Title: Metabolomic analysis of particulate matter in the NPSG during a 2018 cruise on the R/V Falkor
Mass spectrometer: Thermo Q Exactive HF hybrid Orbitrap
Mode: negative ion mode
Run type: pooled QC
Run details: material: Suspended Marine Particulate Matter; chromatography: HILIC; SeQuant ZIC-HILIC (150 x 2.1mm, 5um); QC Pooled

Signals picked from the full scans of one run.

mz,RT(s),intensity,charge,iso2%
61.001,457,1.1e6,-,-
184.822,461,1.9e6,-,-
180.826,462,1.8e6,-,-
83.024,462,1.2e6,-,-
301.683,462,1.2e6,-,-
109.040,462,1.1e6,-,-
61.017,462,8.1e5,-,-
91.029,462,7.9e5,-,-
60.967,465,7.7e5,-,-
74.993,468,3.6e6,-,-
60.008,469,1.6e6,-,-
60.983,472,1.1e6,-,-
61.001,473,7.6e5,-,-
60.983,479,8.9e5,-,-
74.961,481,7.3e5,-,-
106.040,487,5.0e6,-,-
107.035,487,1.1e6,-,-
132.056,487,9.5e5,-,-
218.789,490,8.5e5,-,-
132.867,492,8.4e5,-,-
138.874,494,7.8e5,-,-
172.841,495,1.9e6,-,-
129.892,495,1.1e6,-,-
174.839,496,3.1e6,1,56
133.886,500,7.2e5,-,-
131.889,501,1.8e6,-,-
129.892,502,1.9e6,-,-
92.959,502,1.4e6,-,-
96.921,522,9.2e5,-,-
92.927,525,7.6e6,-,-
92.959,531,7.5e5,-,-
94.924,535,5.2e6,-,-
142.972,557,1.2e6,-,-
87.971,557,1.1e6,-,-
140.975,558,1.2e6,-,-
195.976,558,9.2e5,-,-
193.979,558,7.1e5,-,-
70.945,559,4.1e6,-,-
144.869,559,1.3e6,-,-
146.866,559,1.2e6,-,-
72.942,561,3.5e6,-,-
74.939,561,7.3e5,-,-
61.987,565,1.0e7,-,-
128.891,570,5.2e7,1,109
132.885,570,2.4e7,1,18
114.919,573,1.2e6,1,9
110.925,574,6.4e6,1,81
155.910,574,9.3e5,1,78
96.969,575,8.5e6,-,-
98.966,576,3.5e6,-,-
224.812,576,2.8e6,1,77
222.815,576,1.4e6,1,-
228.806,576,1.0e6,1,22
206.846,576,8.0e5,1,53
188.879,576,7.3e5,-,-
92.959,578,2.7e6,1,44
132.867,579,1.0e6,-,-
134.864,579,7.1e5,-,-
106.040,587,4.5e6,-,-
124.006,587,1.9e6,-,-
76.990,587,1.2e6,-,-
107.035,587,1.2e6,-,-
132.056,587,7.7e5,-,-
132.983,588,2.4e6,-,-
205.071,588,1.5e6,-,-
61.987,590,3.9e6,-,-
60.983,591,8.3e5,-,-
61.987,597,3.4e6,-,-
267.072,598,2.0e6,1,-
106.040,601,3.4e6,-,-
107.035,601,1.1e6,-,-
353.150,603,2.2e6,-,-
341.109,603,9.9e5,1,-
122.966,611,2.3e6,-,-
100.984,611,2.2e6,-,-
74.961,611,1.7e6,-,-
180.957,611,1.5e6,-,-
132.867,611,1.0e6,-,-
80.011,611,9.4e5,-,-
78.918,611,8.6e5,-,-
134.864,611,7.6e5,-,-
109.040,612,9.0e5,-,-
132.056,612,8.0e5,-,-
60.983,617,9.2e5,-,-
106.040,618,3.4e6,-,-
107.035,618,1.0e6,-,-
60.983,621,8.5e5,-,-
106.040,626,4.5e6,-,-
107.035,630,1.4e6,-,-
83.024,630,1.2e6,-,-
109.040,630,1.1e6,-,-
132.056,630,9.0e5,-,-
60.983,630,8.3e5,-,-
61.987,632,2.2e6,-,-
61.001,632,7.7e5,-,-
94.979,634,5.2e6,-,-
60.983,635,9.1e5,-,-
90.970,638,2.0e6,-,-
180.957,638,9.5e5,-,-
83.024,642,9.7e5,-,-
109.040,642,9.7e5,-,-
60.983,647,9.2e5,-,-
61.001,649,8.2e5,-,-
146.045,650,1.4e6,1,-
353.150,658,2.0e6,-,-
76.990,660,1.4e6,-,-
122.966,660,1.2e6,-,-
78.918,660,9.2e5,-,-
180.957,660,8.3e5,-,-
60.983,662,9.9e5,-,-
60.967,662,7.1e5,-,-
61.001,663,7.1e5,-,-
75.993,673,1.5e6,-,-
83.024,674,1.0e6,-,-
213.078,675,1.2e6,-,-
61.001,676,1.0e6,-,-
212.075,678,1.0e7,-,-
60.983,681,8.1e5,-,-
60.983,683,7.1e5,-,-
134.981,687,7.3e5,-,-
60.983,687,1.1e6,-,-
109.040,689,1.5e6,-,-
121.043,690,2.3e6,1,-
117.018,693,1.3e6,-,-
60.967,697,9.9e5,-,-
61.017,697,7.5e5,-,-
248.973,701,4.4e7,1,-
74.993,701,1.1e7,-,-
90.970,701,3.8e6,-,-
140.965,701,3.6e6,1,14
100.984,701,2.6e6,-,-
122.967,701,2.3e6,-,-
346.872,701,1.8e6,-,-
121.043,701,1.7e6,-,-
180.957,701,1.6e6,-,-
348.870,701,1.5e6,-,-
76.990,701,1.4e6,-,-
78.918,701,1.4e6,-,-
80.916,701,1.4e6,-,-
96.969,701,1.3e6,-,-
80.011,701,1.2e6,-,-
156.942,701,9.6e5,-,-
132.867,701,8.6e5,-,-
147.029,702,1.3e6,-,-
132.056,702,8.4e5,-,-
60.983,705,9.8e5,-,-
180.958,710,1.6e6,-,-
107.035,710,1.1e6,-,-
122.967,710,1.1e6,-,-
156.942,710,8.5e5,-,-
346.872,710,8.4e5,-,-
172.976,710,8.2e5,-,-
78.918,710,7.3e5,-,-
148.961,710,7.1e5,-,-
60.983,716,9.6e5,-,-
96.969,717,9.6e5,-,-
60.967,717,7.0e5,-,-
60.008,721,1.1e6,-,-
91.029,731,8.2e5,-,-
60.984,736,8.7e5,-,-
103.003,737,7.0e5,-,-
106.040,739,4.2e6,-,-
145.051,739,7.2e5,-,-
83.024,740,1.5e6,-,-
109.040,740,1.3e6,-,-
107.035,740,1.3e6,-,-
60.983,743,1.1e6,-,-
61.001,747,9.2e5,-,-
96.959,762,1.7e6,-,-
90.970,763,2.1e6,-,-
60.983,775,1.1e6,-,-
109.040,775,9.2e5,-,-
62.996,776,6.3e6,-,-
171.991,776,1.3e6,-,-
118.941,777,4.1e6,-,-
138.937,777,1.4e6,-,-
60.992,778,6.0e8,-,-
140.976,778,7.0e5,-,-
218.894,779,1.5e6,-,-
60.008,779,1.4e6,-,-
96.714,779,8.2e5,-,-
97.009,782,1.7e6,-,-
176.997,782,1.6e6,-,-
61.017,782,7.6e5,-,-
96.908,783,2.0e6,-,-
318.857,783,1.4e6,-,-
60.967,783,8.1e5,-,-
107.944,784,1.3e6,-,-
79.956,785,9.7e6,-,-
314.865,786,4.2e7,1,-
97.958,786,1.4e7,-,-
412.832,786,2.9e6,1,25
292.895,786,2.4e6,-,-
96.714,786,1.5e6,-,-
81.952,786,7.8e5,-,-
100.959,786,7.2e5,-,-
330.842,786,5.1e6,-,-
195.927,786,4.2e6,-,-
97.963,786,2.8e6,-,-
97.205,786,1.6e6,-,-
96.959,787,1.8e9,1,5
194.927,787,2.5e8,1,9
176.916,787,2.8e6,-,-
532.769,787,1.9e6,-,-
174.937,787,9.7e5,-,-
316.861,788,1.1e7,1,-
61.995,788,5.5e6,-,-
534.766,788,1.2e6,-,-
625.794,788,9.4e5,-,-
510.799,790,1.3e6,-,-
642.821,790,8.7e5,-,-
527.826,790,7.4e5,-,-
95.951,790,7.3e5,-,-
96.942,791,1.7e6,-,-
332.838,793,8.0e5,-,-
96.714,794,1.5e6,-,-
216.897,796,8.4e6,-,-
61.000,796,9.4e5,-,-
176.997,796,2.0e6,-,-
96.976,798,1.9e6,-,-
216.909,802,2.8e7,-,-
118.941,802,9.5e6,-,-
314.876,802,4.2e6,-,-
434.814,802,3.2e6,-,-
336.859,802,2.8e6,-,-
218.905,802,2.1e6,-,-
436.811,802,8.4e5,-,-
60.983,803,9.4e5,-,-
60.983,804,9.6e5,-,-
96.977,806,1.4e6,-,-
107.035,806,2.3e6,-,-
232.874,807,1.2e6,-,-
217.897,807,1.1e6,-,-
61.996,809,9.0e5,-,-
106.040,812,8.4e6,1,-
107.035,812,3.3e6,-,-
109.040,812,2.1e6,-,-
83.024,812,2.1e6,-,-
91.029,812,1.6e6,-,-
132.056,812,1.5e6,-,-
145.051,812,1.2e6,-,-
68.013,812,9.6e5,-,-
65.013,812,9.1e5,-,-
131.035,812,8.6e5,-,-
92.024,812,8.6e5,-,-
82.029,812,8.1e5,-,-
148.051,812,7.8e5,-,-
105.045,812,7.3e5,-,-
336.859,813,1.8e6,-,-
336.847,813,8.9e5,-,-
96.714,813,7.7e5,-,-
137.940,815,1.3e6,-,-
61.001,815,1.1e6,-,-
60.983,818,1.2e6,-,-
136.939,821,9.9e6,-,-
238.879,821,8.4e5,-,-
336.859,821,7.5e5,-,-
152.917,825,1.8e6,-,-
109.040,826,1.3e6,-,-
90.970,831,1.8e6,-,-
60.967,831,7.1e5,-,-
106.040,832,4.7e6,-,-
107.035,832,1.7e6,-,-
132.983,836,1.0e6,-,-
96.969,836,8.8e5,-,-
83.024,837,1.3e6,-,-
60.983,842,1.1e6,-,-
132.983,846,1.4e6,-,-
60.983,853,1.0e6,-,-
106.040,859,6.0e6,1,-
109.040,859,1.7e6,-,-
83.024,859,1.7e6,-,-
91.029,859,9.5e5,-,-
145.051,859,8.6e5,-,-
94.979,862,2.0e6,-,-
136.939,867,1.5e6,-,-
106.040,870,9.1e6,1,-
107.035,870,2.9e6,-,-
132.056,870,1.7e6,-,-
131.035,870,9.8e5,-,-
120.056,870,8.5e5,-,-
121.051,870,7.9e5,-,-
122.035,870,7.0e5,-,-
118.941,871,1.4e6,-,-
60.983,871,8.2e5,-,-
132.983,873,1.7e6,-,-
60.983,878,9.9e5,-,-
91.029,880,9.8e5,-,-
60.983,894,9.6e5,-,-
83.024,899,1.7e6,-,-
106.040,902,7.2e6,-,-
107.035,902,2.6e6,-,-
91.029,902,1.2e6,-,-
145.051,902,1.0e6,-,-
122.035,902,7.5e5,-,-
60.983,916,9.7e5,-,-
132.983,918,1.9e6,-,-
76.990,918,1.2e6,-,-
61.001,922,1.0e6,-,-
60.983,927,9.5e5,-,-
132.056,933,1.2e6,-,-
107.035,934,2.2e6,-,-
60.983,936,9.8e5,-,-
109.040,937,2.0e6,-,-
83.024,942,2.1e6,-,-
68.013,942,7.7e5,-,-
116.927,943,1.1e6,-,-
60.983,943,9.9e5,-,-
60.983,950,1.0e6,-,-
132.983,965,1.8e6,-,-
60.983,972,1.1e6,-,-
106.040,974,6.2e6,1,-
107.035,974,2.3e6,-,-
83.024,974,1.9e6,-,-
91.029,974,1.1e6,-,-
145.051,974,9.2e5,-,-
68.013,974,7.4e5,-,-
109.040,975,2.0e6,-,-
60.983,980,9.9e5,-,-
60.983,998,1.0e6,-,-
96.959,1009,1.1e7,-,-
74.993,1009,8.3e6,-,-
132.983,1009,2.4e6,-,-
118.941,1009,1.6e6,-,-
76.990,1009,1.3e6,-,-
136.939,1009,1.2e6,-,-
140.965,1009,1.2e6,1,-
100.984,1009,7.5e5,-,-
60.983,1017,9.6e5,-,-
61.001,1017,7.1e5,-,-
96.959,1027,1.7e6,-,-
109.040,1027,1.5e6,-,-
96.959,1031,1.6e6,-,-
109.040,1034,1.8e6,-,-
60.983,1035,9.4e5,-,-
94.979,1043,1.5e6,-,-
94.979,1046,1.5e6,-,-
96.959,1048,1.5e6,-,-
83.024,1050,1.8e6,-,-
60.983,1050,9.6e5,-,-
60.983,1064,9.6e5,-,-
65.013,1064,7.5e5,-,-
60.983,1072,9.3e5,-,-
94.979,1079,1.6e6,-,-
107.035,1082,2.8e6,1,-
109.040,1082,2.5e6,1,-
145.051,1082,1.2e6,-,-
148.051,1082,8.8e5,-,-
136.051,1082,7.9e5,-,-
134.035,1082,7.4e5,-,-
65.013,1082,7.4e5,-,-
130.040,1082,7.3e5,-,-
163.062,1082,7.3e5,-,-
120.056,1082,7.3e5,-,-
94.979,1086,1.5e6,-,-
60.983,1086,1.1e6,-,-
109.040,1090,1.6e6,-,-
60.983,1099,9.7e5,-,-
109.040,1100,2.3e6,-,-
83.024,1101,2.0e6,-,-
61.000,1104,1.0e6,-,-
94.979,1108,1.4e6,-,-
60.983,1108,9.5e5,-,-
61.001,1113,8.6e5,-,-
76.990,1117,1.2e6,-,-
109.040,1119,1.9e6,-,-
94.979,1120,1.4e6,-,-
156.012,1121,1.5e6,-,-
60.983,1126,1.0e6,-,-
94.979,1136,1.4e6,-,-
75.993,1142,1.1e6,-,-
61.001,1145,7.3e5,-,-
61.001,1147,1.1e6,-,-
94.979,1148,1.4e6,-,-
132.983,1152,1.7e6,-,-
60.983,1157,9.6e5,-,-
90.970,1158,4.3e6,-,-
96.959,1158,1.4e6,-,-
148.961,1158,8.5e5,-,-
135.944,1162,7.1e5,-,-
94.979,1163,1.4e6,-,-
109.040,1164,1.8e6,-,-
122.035,1166,7.7e5,-,-
132.983,1167,1.6e6,-,-
60.983,1167,1.0e6,-,-
132.983,1177,1.6e6,-,-
65.013,1179,9.3e5,-,-
60.983,1180,9.7e5,-,-
109.040,1190,2.6e6,-,-
156.942,1191,1.4e6,-,-
94.979,1191,1.1e6,-,-
140.965,1192,3.1e6,1,17
60.983,1194,1.0e6,-,-
180.957,1196,5.2e6,1,15
222.915,1196,1.2e6,-,-
246.930,1201,4.6e6,-,-
286.923,1201,1.9e6,-,-
61.001,1201,1.1e6,-,-
60.967,1201,7.1e5,-,-
312.902,1202,2.7e6,-,-
